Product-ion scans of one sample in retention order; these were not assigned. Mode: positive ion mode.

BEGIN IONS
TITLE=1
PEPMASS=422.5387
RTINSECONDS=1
82.9786 6
112.9888 13
130.9995 100
149.0097 29
167.0220 9
274.9189 6
289.9428 10
349.9648 6
415.9695 8
END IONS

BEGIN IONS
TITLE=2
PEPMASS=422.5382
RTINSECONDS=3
98.9735 8
112.9889 16
130.9997 100
149.0116 59
167.0200 9
204.9698 9
288.9834 8
331.9536 12
393.9685 7
413.9703 10
415.9630 7
END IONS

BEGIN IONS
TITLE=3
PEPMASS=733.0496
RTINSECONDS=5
115.0344 12
131.0005 19
149.0111 11
377.0142 15
602.0146 5
622.0289 52
623.0291 7
644.0092 100
645.0129 10
END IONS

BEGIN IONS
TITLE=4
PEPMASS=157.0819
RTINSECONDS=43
56.9657 12
66.0042 12
75.0089 34
82.9794 40
84.0142 93
90.0155 11
93.0193 100
98.9740 7
99.0200 21
112.0265 61
112.9895 45
130.0640 15
130.9999 37
149.0115 19
END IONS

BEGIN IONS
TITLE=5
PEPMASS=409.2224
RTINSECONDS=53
106.0276 7
114.0538 7
132.0787 4
138.0893 16
148.0739 10
149.1065 4
161.1064 12
175.1212 4
243.1112 5
261.1221 100
262.1255 16
319.1531 5
351.1825 6
409.2224 13
END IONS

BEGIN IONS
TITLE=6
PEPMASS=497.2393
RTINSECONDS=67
106.0277 15
148.0729 6
161.1058 6
231.1108 11
232.1154 3
249.1220 100
250.1262 15
END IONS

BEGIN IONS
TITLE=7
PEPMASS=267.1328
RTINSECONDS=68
78.0334 6
106.0275 100
107.0309 4
108.0428 10
113.0584 4
119.0598 4
124.0369 8
131.0000 30
137.0705 8
149.0109 12
149.0695 23
177.0055 12
191.0797 6
209.0891 4
END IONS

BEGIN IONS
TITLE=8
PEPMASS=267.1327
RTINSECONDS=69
78.0331 8
106.0276 100
107.0309 7
108.0419 8
113.0579 3
124.0371 7
130.0636 4
131.0005 29
137.0706 7
149.0105 13
149.0702 20
177.0061 7
191.0789 5
209.0916 5
END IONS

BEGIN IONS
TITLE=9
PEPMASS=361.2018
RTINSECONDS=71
108.0426 3
130.0628 4
144.0792 2
156.0662 9
171.0903 100
172.0930 11
173.1062 17
174.1095 3
189.1008 3
223.1213 4
254.1648 4
316.1436 4
318.1547 2
361.2009 4
END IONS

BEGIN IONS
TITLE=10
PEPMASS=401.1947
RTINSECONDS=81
121.0752 7
130.9993 11
161.1065 17
173.1070 18
174.1070 7
225.0997 13
240.1480 18
241.0934 11
243.1478 100
244.1536 17
265.1307 15
307.1623 8
383.1891 8
401.1948 57
END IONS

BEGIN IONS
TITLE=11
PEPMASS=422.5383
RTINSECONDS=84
98.9735 12
106.0290 12
112.9882 14
131.0001 100
149.0109 51
161.1062 12
167.0197 10
173.1055 13
261.1225 37
277.1139 8
331.9529 12
378.2283 8
393.9681 13
413.9763 11
END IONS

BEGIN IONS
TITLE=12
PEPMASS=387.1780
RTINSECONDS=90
106.0273 12
121.0762 7
130.0650 7
140.0670 22
148.0744 32
161.1042 15
173.1063 15
185.1049 9
199.1216 28
200.1214 6
213.0995 9
227.1171 6
385.2011 35
387.1798 100
END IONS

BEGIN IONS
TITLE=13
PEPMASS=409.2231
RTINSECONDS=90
106.0271 9
161.1050 7
163.1224 3
198.1138 3
243.1106 3
261.1223 100
262.1257 18
304.1427 8
409.2235 11
END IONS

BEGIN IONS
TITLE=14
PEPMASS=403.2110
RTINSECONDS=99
132.0810 3
149.1057 22
161.1043 9
171.0894 4
173.1078 5
185.1057 78
186.1105 13
209.1062 16
225.1023 3
227.1157 12
255.1115 100
256.1156 17
401.1932 3
403.2112 4
END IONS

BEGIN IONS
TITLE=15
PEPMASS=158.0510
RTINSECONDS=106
56.9658 16
66.0040 24
75.0093 66
82.9791 58
84.0137 100
93.0190 73
99.0198 19
100.9901 14
112.0269 84
112.9898 42
130.0642 22
130.9995 67
145.0733 14
149.0105 27
END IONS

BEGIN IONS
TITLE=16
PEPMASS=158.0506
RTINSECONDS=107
56.9660 15
66.0032 15
75.0085 71
82.9796 52
84.0145 86
90.0132 22
93.0190 100
99.0189 16
112.0268 69
112.9894 49
117.0555 14
130.0608 31
131.0000 49
149.0120 25
END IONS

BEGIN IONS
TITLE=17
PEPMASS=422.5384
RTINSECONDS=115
106.0275 7
112.9902 10
130.9997 100
149.0106 53
161.1059 7
167.0239 6
173.1077 7
261.1205 6
287.9481 8
308.9944 6
331.9492 9
351.9586 6
393.9650 8
415.9691 8
END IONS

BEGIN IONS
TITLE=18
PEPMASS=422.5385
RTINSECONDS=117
100.9918 5
112.9886 19
131.0002 100
149.0093 40
157.0768 5
161.1056 8
167.0200 10
201.0772 5
247.9286 5
304.1442 7
308.9973 5
331.9548 6
393.9727 11
413.9740 5
END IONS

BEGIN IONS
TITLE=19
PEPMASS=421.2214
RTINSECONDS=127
106.0276 5
112.9900 5
131.0000 42
144.0794 5
149.0118 17
161.1053 7
167.0210 3
173.1083 5
206.0817 7
207.0811 4
261.1222 100
262.1257 18
393.9734 7
421.2219 6
END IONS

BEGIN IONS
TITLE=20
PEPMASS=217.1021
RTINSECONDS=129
100.0741 100
101.0782 9
106.0288 12
117.0559 5
118.0610 6
130.0638 16
132.0782 13
156.0635 6
157.0758 14
159.0868 7
169.0772 6
171.0906 20
172.0921 9
183.0879 8
END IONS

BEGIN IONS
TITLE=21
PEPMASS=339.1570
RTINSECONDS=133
130.9998 100
132.0034 6
149.0102 31
149.1076 6
151.0060 60
161.1043 8
169.0182 25
173.1071 18
174.1091 6
199.0882 6
205.0939 8
244.9948 15
263.0045 19
337.1749 15
END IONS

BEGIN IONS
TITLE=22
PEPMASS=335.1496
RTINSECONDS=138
106.0275 9
130.9996 7
149.0108 3
151.0064 5
171.0900 4
199.0854 100
200.0885 13
292.1072 12
335.1487 5
END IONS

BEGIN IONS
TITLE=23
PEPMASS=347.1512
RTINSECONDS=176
106.0280 11
130.0634 2
137.0701 3
156.0997 5
161.1051 5
171.0906 3
173.1068 2
211.0848 100
212.0880 14
230.1369 2
266.0897 2
286.1302 2
304.1071 2
347.1504 3
END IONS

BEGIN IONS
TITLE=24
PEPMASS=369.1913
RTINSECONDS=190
106.0275 12
121.0742 4
134.0588 4
146.0589 3
148.0731 3
159.0898 4
162.0771 27
175.0856 5
177.1007 100
178.1035 10
193.0956 8
202.0831 3
215.1166 11
369.1947 3
END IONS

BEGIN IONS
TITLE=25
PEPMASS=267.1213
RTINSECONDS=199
98.9727 5
106.0270 9
112.9897 8
130.0625 9
131.0001 100
137.0681 5
144.0775 7
149.0112 34
167.0226 7
171.0894 9
177.0060 24
195.0160 7
195.0885 5
249.1443 5
END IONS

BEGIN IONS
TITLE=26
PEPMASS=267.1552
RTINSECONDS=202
82.9809 6
106.0274 7
112.9887 11
130.9996 100
147.0906 5
149.0097 42
156.0674 7
159.0867 5
161.0705 6
167.0201 6
171.0885 8
177.0060 32
195.0908 7
267.1552 61
END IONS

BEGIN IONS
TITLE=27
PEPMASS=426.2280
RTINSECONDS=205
130.0638 2
130.9998 6
148.0722 2
151.0068 2
161.1071 11
171.0911 3
173.1044 3
266.1280 100
267.1299 15
END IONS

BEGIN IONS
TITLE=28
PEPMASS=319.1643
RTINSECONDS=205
106.0269 7
131.0001 24
132.0787 4
149.0105 10
159.0888 4
161.1042 6
173.1065 18
199.0052 4
223.0483 6
228.9681 5
229.0159 5
243.1111 100
244.1149 21
317.1940 7
END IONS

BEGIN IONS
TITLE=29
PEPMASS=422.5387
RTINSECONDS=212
98.9741 9
112.9890 9
130.9999 100
132.0016 5
148.0730 6
149.0105 46
151.0110 4
161.1065 5
167.0224 6
171.0921 5
331.9547 7
393.9666 10
413.9746 7
415.9750 8
END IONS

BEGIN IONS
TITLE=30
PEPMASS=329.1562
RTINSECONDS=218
118.0645 5
130.0653 5
132.0781 6
149.0087 5
156.0999 22
161.1075 7
169.0736 5
171.0872 7
173.1037 9
177.9913 8
205.0800 4
223.0898 6
327.1408 7
329.1552 100
END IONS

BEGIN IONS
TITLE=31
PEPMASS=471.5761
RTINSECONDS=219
96.0414 16
98.9741 18
130.9987 100
149.0092 61
155.0365 37
161.1058 53
171.0913 21
173.1062 26
209.0692 29
377.0154 31
END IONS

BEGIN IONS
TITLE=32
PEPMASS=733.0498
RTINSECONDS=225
115.0355 18
130.9998 25
149.0096 13
151.0049 3
377.0182 20
378.0123 3
397.0266 3
602.0161 7
622.0282 45
623.0279 9
641.0118 5
644.0114 100
645.0240 11
END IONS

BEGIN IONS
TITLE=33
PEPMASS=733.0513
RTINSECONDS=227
115.0361 11
131.0005 21
149.0113 12
223.0473 4
377.0155 20
386.0228 3
602.0195 6
622.0273 43
623.0353 6
641.5009 3
644.0114 100
645.0175 6
END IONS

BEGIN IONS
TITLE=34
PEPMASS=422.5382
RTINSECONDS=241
98.9738 7
112.9906 15
130.9996 100
132.0019 4
149.0104 45
150.0131 5
167.0222 6
289.9405 7
290.9270 5
331.9540 8
353.9594 4
377.0219 6
393.9760 5
415.9716 6
END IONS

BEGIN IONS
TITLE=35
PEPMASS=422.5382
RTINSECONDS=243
82.9789 5
98.9734 10
100.9909 6
112.9895 21
130.9997 100
149.0098 31
167.0214 8
245.9367 4
274.9302 4
351.9599 4
373.9646 5
393.9716 8
413.9749 9
415.9704 4
END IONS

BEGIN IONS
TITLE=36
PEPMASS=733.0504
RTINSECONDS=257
115.0353 12
131.0001 20
149.0128 9
167.0182 2
377.0166 21
386.0222 2
602.0208 4
622.0287 38
623.0298 8
644.0113 100
645.0122 7
END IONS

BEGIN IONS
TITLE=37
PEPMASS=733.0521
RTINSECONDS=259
115.0359 16
130.9986 16
149.0101 9
169.0132 2
376.7547 2
377.0156 13
386.0233 2
602.0151 5
622.0295 38
623.0336 7
644.0113 100
645.0209 9
END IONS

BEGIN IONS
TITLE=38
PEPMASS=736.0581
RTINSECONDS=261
115.0353 6
130.9998 11
377.0166 6
622.0292 18
623.0270 3
644.0117 100
645.0150 13
646.0127 4
END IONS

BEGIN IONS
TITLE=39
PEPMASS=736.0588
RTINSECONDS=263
115.0347 16
130.9993 15
149.0116 14
167.0223 3
377.0154 12
602.0216 5
622.0291 39
623.0344 4
644.0113 100
645.0125 18
646.0157 3
697.9958 2
END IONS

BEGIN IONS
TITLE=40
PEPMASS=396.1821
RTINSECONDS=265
117.0542 9
130.0629 18
131.0014 10
132.0785 30
151.0067 9
159.0909 13
169.0145 5
173.1093 5
174.1017 10
195.0898 8
263.0028 12
265.1078 10
278.1152 8
396.1804 100
END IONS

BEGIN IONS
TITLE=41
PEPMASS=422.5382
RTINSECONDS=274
58.9606 7
98.9751 8
112.9895 14
130.9998 100
132.0015 4
149.0105 44
151.0042 6
167.0202 6
289.9445 4
331.9470 4
351.9625 5
393.9707 8
413.9730 6
415.9703 5
END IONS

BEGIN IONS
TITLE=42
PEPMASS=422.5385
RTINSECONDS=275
98.9737 9
100.9882 4
112.9902 15
130.9994 100
132.0008 5
149.0107 46
167.0225 7
245.9360 4
289.9443 4
331.9538 6
353.9537 4
393.9727 7
413.9737 7
415.9712 5
END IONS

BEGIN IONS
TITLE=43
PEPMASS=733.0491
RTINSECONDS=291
115.0340 8
131.0001 18
149.0093 13
167.0201 3
377.0114 15
386.0222 3
602.0246 4
622.0303 36
623.0364 6
644.0090 100
645.0132 10
END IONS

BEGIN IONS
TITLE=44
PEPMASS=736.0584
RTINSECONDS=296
115.0345 10
130.9997 16
149.0099 5
151.0048 4
377.0159 5
622.0276 23
623.0351 5
644.0112 100
645.0165 15
646.0151 3
END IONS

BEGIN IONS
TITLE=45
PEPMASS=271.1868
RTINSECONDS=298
112.9934 5
130.9995 100
149.0112 35
151.9724 6
167.0215 14
177.0055 31
195.0152 5
197.9931 5
228.9699 5
271.1893 20
END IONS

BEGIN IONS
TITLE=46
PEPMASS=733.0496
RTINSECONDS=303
115.0344 20
131.0004 21
132.0039 3
149.0122 9
151.0039 3
377.0179 14
602.0216 9
622.0262 37
623.0328 7
644.0106 100
645.0169 11
END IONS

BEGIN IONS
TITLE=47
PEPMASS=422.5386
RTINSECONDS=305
82.9805 4
98.9736 7
112.9892 10
130.9999 100
132.0028 5
149.0105 46
167.0213 6
269.9363 4
289.9397 5
331.9507 5
351.9596 4
393.9679 9
413.9722 6
415.9726 8
END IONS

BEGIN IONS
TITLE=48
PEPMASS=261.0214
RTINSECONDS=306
98.9747 3
100.9896 3
112.9896 13
130.9998 100
132.0035 6
132.9977 3
149.0104 48
166.9774 5
167.0220 8
168.9737 4
184.9883 4
223.0505 2
END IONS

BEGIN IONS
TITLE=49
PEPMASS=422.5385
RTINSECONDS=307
58.9621 5
82.9796 4
98.9743 9
112.9883 13
116.9849 5
130.9996 100
149.0104 44
167.0199 6
289.9417 5
291.9397 5
331.9536 7
393.9704 15
413.9815 5
415.9752 5
END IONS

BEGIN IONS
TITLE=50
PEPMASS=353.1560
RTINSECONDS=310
130.9999 31
149.0102 19
166.9744 13
168.9779 7
184.9869 9
186.9846 6
223.0502 20
259.0270 5
267.1222 5
353.1555 100
END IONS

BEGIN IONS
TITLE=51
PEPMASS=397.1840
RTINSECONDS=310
131.0008 10
151.0074 5
244.9948 11
311.1490 4
397.1839 100
END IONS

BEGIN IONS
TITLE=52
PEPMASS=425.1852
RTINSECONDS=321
98.9736 6
112.9891 17
116.9842 9
130.9999 100
132.0047 6
134.9943 5
149.0100 49
167.0211 8
311.9450 5
321.1411 6
377.0153 7
393.9698 8
413.9734 6
415.9739 9
END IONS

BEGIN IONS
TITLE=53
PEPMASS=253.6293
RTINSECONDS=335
158.0474 13
176.0556 7
183.0857 13
188.0921 8
192.0900 10
193.0901 7
202.0894 12
208.1087 25
209.1001 25
217.1133 100
226.1158 8
247.0709 18
248.0699 7
END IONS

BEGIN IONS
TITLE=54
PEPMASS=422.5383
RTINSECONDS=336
58.9623 4
86.9741 4
98.9737 6
112.9894 12
130.9996 100
149.0099 47
167.0232 10
245.9364 4
269.9353 4
331.9525 6
376.2580 6
393.9722 7
413.9749 4
415.9732 5
END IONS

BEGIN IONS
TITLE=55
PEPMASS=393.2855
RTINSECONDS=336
151.0064 8
292.2001 5
302.1876 9
376.2574 100
377.2638 18
END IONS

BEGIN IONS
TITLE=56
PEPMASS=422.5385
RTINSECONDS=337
98.9738 16
112.9893 17
116.9858 6
130.9998 100
149.0110 60
167.0209 8
269.9358 6
311.9455 6
329.9547 6
331.9533 9
351.9595 10
393.9691 12
413.9742 10
415.9729 8
END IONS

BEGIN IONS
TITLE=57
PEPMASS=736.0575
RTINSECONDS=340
115.0337 10
130.9994 14
149.0111 3
151.0065 3
169.0166 2
184.0727 4
377.0113 5
602.0273 3
622.0303 21
623.0353 4
644.0107 100
644.0989 3
645.0154 14
END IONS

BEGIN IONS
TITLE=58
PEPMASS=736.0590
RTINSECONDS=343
115.0359 15
130.9993 10
149.0094 6
151.0055 5
184.0726 4
377.0184 11
602.0180 4
622.0273 21
644.0093 100
645.0081 14
646.0165 3
END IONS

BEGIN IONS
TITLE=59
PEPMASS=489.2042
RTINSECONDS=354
131.0003 57
149.0095 30
154.9301 7
210.9618 7
228.9671 100
229.9692 11
230.9656 8
246.9782 98
341.1328 7
397.1567 81
398.1591 20
399.1542 10
415.1663 40
416.1698 7
END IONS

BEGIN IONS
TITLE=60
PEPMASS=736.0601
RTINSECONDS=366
115.0347 7
131.0019 10
149.0104 4
151.0052 4
184.0717 16
377.0166 5
622.0284 12
644.0115 100
645.0116 14
END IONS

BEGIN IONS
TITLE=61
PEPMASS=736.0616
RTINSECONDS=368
115.0365 9
131.0003 15
149.0095 8
169.0179 4
184.0710 11
377.0181 3
622.0291 12
644.0103 100
645.0167 12
END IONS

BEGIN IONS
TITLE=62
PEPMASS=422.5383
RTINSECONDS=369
98.9738 7
100.9903 5
112.9909 16
116.9829 4
130.9998 100
134.9930 4
149.0114 35
167.0197 9
287.9491 4
289.9430 6
331.9490 7
333.9507 4
393.9681 14
415.9764 6
END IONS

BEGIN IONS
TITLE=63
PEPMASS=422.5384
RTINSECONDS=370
98.9738 7
112.9885 19
130.9999 100
132.0038 5
149.0106 51
167.0194 8
297.9884 5
329.9555 5
331.9526 7
353.9557 5
393.9717 5
395.9665 5
413.9748 5
415.9707 7
END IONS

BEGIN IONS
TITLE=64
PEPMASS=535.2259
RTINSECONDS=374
131.0000 4
351.1273 3
369.1362 5
387.1551 6
405.1602 11
406.1621 2
423.1714 4
443.1756 27
444.1821 8
461.1882 100
462.1918 22
463.1830 6
479.1994 12
480.2032 4
END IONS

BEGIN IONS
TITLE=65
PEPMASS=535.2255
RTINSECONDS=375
131.0006 7
349.1332 4
351.1286 7
369.1367 8
387.1505 7
389.1461 4
405.1605 19
423.1691 4
443.1764 39
444.1787 9
461.1882 100
462.1921 26
463.1902 8
479.1948 9
END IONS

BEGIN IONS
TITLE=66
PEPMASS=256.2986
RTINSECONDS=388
74.9311 3
82.9789 3
98.9730 4
112.9888 11
116.9852 3
131.0000 100
149.0104 62
166.9769 9
167.0210 10
184.9865 10
223.0448 3
256.2986 42
END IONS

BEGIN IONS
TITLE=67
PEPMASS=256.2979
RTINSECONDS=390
74.9321 3
86.9746 3
98.9754 6
112.9885 8
131.0002 100
149.0106 41
166.9761 15
167.0216 4
184.9872 3
223.0482 2
256.2986 34
END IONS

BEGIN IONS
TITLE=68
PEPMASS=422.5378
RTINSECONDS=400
98.9742 7
100.9897 5
112.9873 7
120.9763 3
130.9996 100
132.0065 4
134.9939 5
149.0101 30
167.0184 5
331.9611 6
393.9738 9
395.9713 4
413.9790 4
415.9682 3
END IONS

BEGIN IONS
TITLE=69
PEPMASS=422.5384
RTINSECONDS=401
98.9739 9
100.9711 4
100.9896 12
112.9884 11
131.0003 100
134.9945 5
149.0104 60
151.0061 5
167.0225 15
223.0496 4
377.0221 5
393.9721 12
413.9731 9
415.9732 6
END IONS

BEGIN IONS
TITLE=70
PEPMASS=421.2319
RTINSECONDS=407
98.9734 11
112.9899 13
130.9996 100
146.9803 43
149.0109 40
167.0200 8
203.0435 8
221.0533 17
287.9458 6
321.1427 63
322.1487 14
393.9709 12
419.1848 6
421.2325 92
END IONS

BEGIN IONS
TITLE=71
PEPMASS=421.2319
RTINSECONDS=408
82.9799 6
112.9882 11
130.9998 100
146.9801 26
149.0092 36
167.0220 6
203.0434 8
221.0531 25
321.1418 56
322.1477 9
393.9701 6
415.9784 6
419.1794 15
421.2297 88
END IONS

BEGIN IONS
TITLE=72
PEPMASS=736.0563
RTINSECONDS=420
115.0340 8
131.0002 4
184.0719 74
377.0296 5
622.0263 10
644.0106 100
645.0160 13
732.5746 3
END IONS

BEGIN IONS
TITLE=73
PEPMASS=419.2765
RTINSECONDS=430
98.9743 8
112.9890 5
130.9994 51
149.0111 19
293.1319 6
331.9491 8
393.9677 8
415.9712 6
419.2782 100
END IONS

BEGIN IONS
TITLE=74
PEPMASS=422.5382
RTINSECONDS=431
58.9616 6
98.9730 6
112.9913 13
131.0001 100
149.0123 44
151.0120 6
167.0202 10
278.9804 6
331.9538 7
351.9610 7
373.9650 9
393.9697 11
413.9794 6
420.2780 6
END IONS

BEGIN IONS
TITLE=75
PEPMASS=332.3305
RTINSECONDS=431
91.0529 38
92.0564 5
130.9987 4
240.2670 93
241.2697 17
332.3301 100
END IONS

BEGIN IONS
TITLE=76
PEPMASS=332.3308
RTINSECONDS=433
91.0534 60
92.0567 3
240.2676 100
241.2683 15
332.3301 85
END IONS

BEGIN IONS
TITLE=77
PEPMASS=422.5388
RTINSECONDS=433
82.9797 9
98.9748 13
112.9897 15
116.9823 7
130.9997 100
149.0111 36
151.0012 8
167.0203 13
287.9435 8
312.9391 7
377.0143 8
393.9698 12
415.9751 9
420.2827 8
END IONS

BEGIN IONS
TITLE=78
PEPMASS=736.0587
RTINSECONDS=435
115.0357 13
131.0012 6
184.0720 100
185.0741 9
622.0255 7
644.0085 91
645.0182 15
732.5496 6
END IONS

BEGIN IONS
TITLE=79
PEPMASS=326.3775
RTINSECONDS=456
130.9989 4
149.0142 4
184.2059 3
186.2198 22
187.2233 4
326.3779 100
END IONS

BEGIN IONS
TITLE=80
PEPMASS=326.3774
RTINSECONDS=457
130.9990 4
149.0131 4
186.2170 22
187.2228 4
326.3767 100
END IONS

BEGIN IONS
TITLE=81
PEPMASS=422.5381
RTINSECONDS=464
131.0010 100
149.0114 43
413.9787 15
415.9747 13
END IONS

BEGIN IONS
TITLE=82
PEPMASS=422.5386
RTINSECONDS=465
112.9898 13
131.0003 100
149.0109 49
279.4779 14
288.4831 24
297.4922 16
317.4909 13
318.4879 14
376.5144 28
END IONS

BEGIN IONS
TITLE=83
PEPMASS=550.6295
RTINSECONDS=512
550.6282 100
END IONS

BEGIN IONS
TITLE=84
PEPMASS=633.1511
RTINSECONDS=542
223.0606 7
281.0530 6
355.0679 8
356.0714 6
357.0622 9
358.0750 6
373.0968 6
633.1518 100
END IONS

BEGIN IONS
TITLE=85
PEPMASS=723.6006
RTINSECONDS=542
184.0718 13
184.8878 1
185.0756 1
720.4821 1
720.5562 1
721.5507 1
723.6014 100
END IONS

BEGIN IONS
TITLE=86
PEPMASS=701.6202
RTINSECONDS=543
105.0684 3
131.0844 4
355.2988 9
356.3029 3
367.2997 3
384.3254 100
385.3291 28
386.3315 4
401.3522 49
402.3553 12
403.3595 2
665.5988 29
666.6016 15
667.6081 4
END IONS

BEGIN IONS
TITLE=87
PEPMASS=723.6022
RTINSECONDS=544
184.0712 1
723.6019 100
END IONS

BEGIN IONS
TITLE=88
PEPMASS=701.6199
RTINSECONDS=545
105.0680 4
117.0687 2
131.0845 4
184.0727 10
355.2964 9
356.3020 3
384.3254 100
385.3297 33
386.3313 4
401.3524 41
402.3560 12
665.5986 27
666.6014 13
667.6063 2
END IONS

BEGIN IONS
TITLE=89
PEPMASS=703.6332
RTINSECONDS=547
131.0857 1
184.0717 12
185.0754 1
201.1623 1
355.2977 1
367.2951 1
384.3262 14
385.3296 4
401.3508 6
402.3553 2
665.5988 4
666.6027 1
667.6000 1
703.6326 100
END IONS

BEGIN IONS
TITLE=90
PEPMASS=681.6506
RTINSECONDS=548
100.1094 16
178.8997 3
364.3576 25
365.3610 6
381.3832 100
382.3878 33
383.3907 4
645.6310 75
646.6326 40
647.6432 8
663.6432 3
664.6487 4
681.6577 3
END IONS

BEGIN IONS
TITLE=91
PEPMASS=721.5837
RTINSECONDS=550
184.0720 100
236.9424 5
284.8133 5
721.5828 54
END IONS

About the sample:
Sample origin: Mus musculus
Mass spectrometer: maXis
Preparation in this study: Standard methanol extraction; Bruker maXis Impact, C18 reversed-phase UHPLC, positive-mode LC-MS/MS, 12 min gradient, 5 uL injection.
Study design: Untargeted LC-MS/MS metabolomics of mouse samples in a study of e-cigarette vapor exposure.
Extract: methanol
Method: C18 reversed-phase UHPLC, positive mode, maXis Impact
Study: SEED - - E-cig
Tags: E-cig vapor, mouse, untargeted, metabolome
